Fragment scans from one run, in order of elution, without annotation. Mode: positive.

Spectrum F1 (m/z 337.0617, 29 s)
337.062 : 999
204.025 : 268
132.003 : 166
279.056 : 145
203.077 : 133
175.046 : 91
138.053 : 69
247.067 : 68
146.019 : 61
233.051 : 55
217.056 : 54
178.009 : 53
221.087 : 50
261.046 : 39
62.982 : 29
160.035 : 25
164.029 : 23
72.081 : 21
205.029 : 17
103.984 : 17
265.065 : 15
280.059 : 14
221.051 : 14
166.086 : 13
235.067 : 13
189.061 : 12
134.019 : 12
120.081 : 11
182.043 : 11
204.080 : 11
190.009 : 9
248.070 : 9
174.014 : 8
70.065 : 8
293.072 : 8
176.049 : 7

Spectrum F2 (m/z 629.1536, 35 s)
337.062 : 999
315.080 : 180
338.065 : 126
204.025 : 46
203.077 : 32
279.057 : 30
316.083 : 23
233.051 : 23
247.067 : 22
293.098 : 16
339.065 : 14
217.056 : 12
132.004 : 12
547.802 : 12
387.757 : 11

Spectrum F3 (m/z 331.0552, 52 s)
331.055 : 999
287.055 : 603
225.055 : 420
243.065 : 334
269.045 : 265
56.965 : 183
199.076 : 111
305.066 : 98
261.076 : 72
181.065 : 62
125.108 : 58
217.086 : 47
109.991 : 47
197.060 : 44
308.901 : 44
226.057 : 43
210.077 : 43
308.065 : 43
201.055 : 42
159.937 : 40
159.849 : 39
102.984 : 39
156.033 : 38
128.039 : 37
79.888 : 33
61.900 : 33
57.993 : 31

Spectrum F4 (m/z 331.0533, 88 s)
287.055 : 999
225.055 : 861
331.053 : 777
243.065 : 552
269.045 : 378
56.965 : 301
199.076 : 227
181.065 : 207
305.066 : 187
288.058 : 145
164.023 : 138
217.086 : 109
261.076 : 108
125.108 : 99
200.023 : 90
207.044 : 84
201.055 : 84
197.060 : 77
172.028 : 76
251.034 : 74
226.058 : 73
109.991 : 68
142.018 : 61
213.055 : 60
112.007 : 58
271.023 : 51
270.048 : 49
231.065 : 46
82.065 : 45
256.036 : 39
146.012 : 39
93.107 : 36
81.930 : 35

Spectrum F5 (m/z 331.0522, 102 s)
287.055 : 999
225.055 : 826
331.053 : 741
243.065 : 629
269.044 : 440
56.965 : 316
181.065 : 228
305.066 : 206
199.075 : 140
125.108 : 132
201.056 : 130
251.034 : 110
164.023 : 110
172.028 : 98
245.044 : 85
270.048 : 73
197.060 : 69
261.074 : 65
288.059 : 63
109.991 : 62
217.086 : 61
124.148 : 60
244.070 : 60
183.045 : 60
219.065 : 59
287.897 : 58
311.991 : 56
199.040 : 55
241.758 : 55
179.049 : 54
200.024 : 54
153.932 : 52
271.024 : 52
273.297 : 50
328.793 : 50
237.152 : 49

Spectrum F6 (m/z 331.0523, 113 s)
287.055 : 999
331.056 : 931
225.055 : 831
243.065 : 668
269.045 : 463
56.965 : 309
199.076 : 271
181.065 : 227
164.023 : 213
305.065 : 198
288.058 : 141
125.108 : 130
201.055 : 113
172.028 : 111
251.034 : 95
183.045 : 83
128.002 : 79
136.031 : 75
197.060 : 75
193.908 : 71
286.730 : 70
156.033 : 70
96.942 : 64
107.956 : 61
79.889 : 52
51.052 : 46

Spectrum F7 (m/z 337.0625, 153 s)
337.062 : 999
162.055 : 567
204.025 : 422
279.057 : 238
118.065 : 188
132.003 : 181
203.077 : 141
91.889 : 136
267.045 : 130
144.045 : 105
175.045 : 99
197.077 : 93
307.934 : 74
221.087 : 68
148.056 : 63
209.872 : 61
236.198 : 59
106.109 : 59
96.916 : 57
64.941 : 51

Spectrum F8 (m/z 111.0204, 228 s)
88.004 : 999
89.002 : 459
97.010 : 322
98.007 : 157
87.004 : 96
78.999 : 51
83.060 : 21
77.999 : 20
79.997 : 17
98.961 : 14
68.050 : 14
57.935 : 11

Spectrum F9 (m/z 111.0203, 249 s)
88.004 : 999
89.002 : 441
97.010 : 298
98.007 : 127
87.004 : 87
78.999 : 41
77.999 : 23
79.997 : 20
57.935 : 14
98.961 : 14
83.060 : 11

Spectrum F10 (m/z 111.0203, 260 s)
88.004 : 999
89.002 : 428
97.010 : 314
87.004 : 135
98.007 : 120
78.999 : 55
77.999 : 37
79.997 : 24
98.961 : 16
106.015 : 11

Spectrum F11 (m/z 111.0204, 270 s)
88.004 : 999
89.002 : 412
97.010 : 312
87.004 : 166
98.007 : 140
78.999 : 48
77.999 : 45
79.997 : 20
98.961 : 17
57.935 : 11

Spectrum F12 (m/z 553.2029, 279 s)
377.170 : 999
331.164 : 323
553.203 : 206
378.173 : 202
221.003 : 174
104.993 : 82
287.201 : 65
62.982 : 65
332.169 : 62
116.993 : 58
88.998 : 29
131.134 : 26
191.107 : 25
121.096 : 23

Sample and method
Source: Homo sapiens
MS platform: Q Exactive
Study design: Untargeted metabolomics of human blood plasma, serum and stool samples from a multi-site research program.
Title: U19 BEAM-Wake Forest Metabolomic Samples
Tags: Serum, Plasma, Fecal
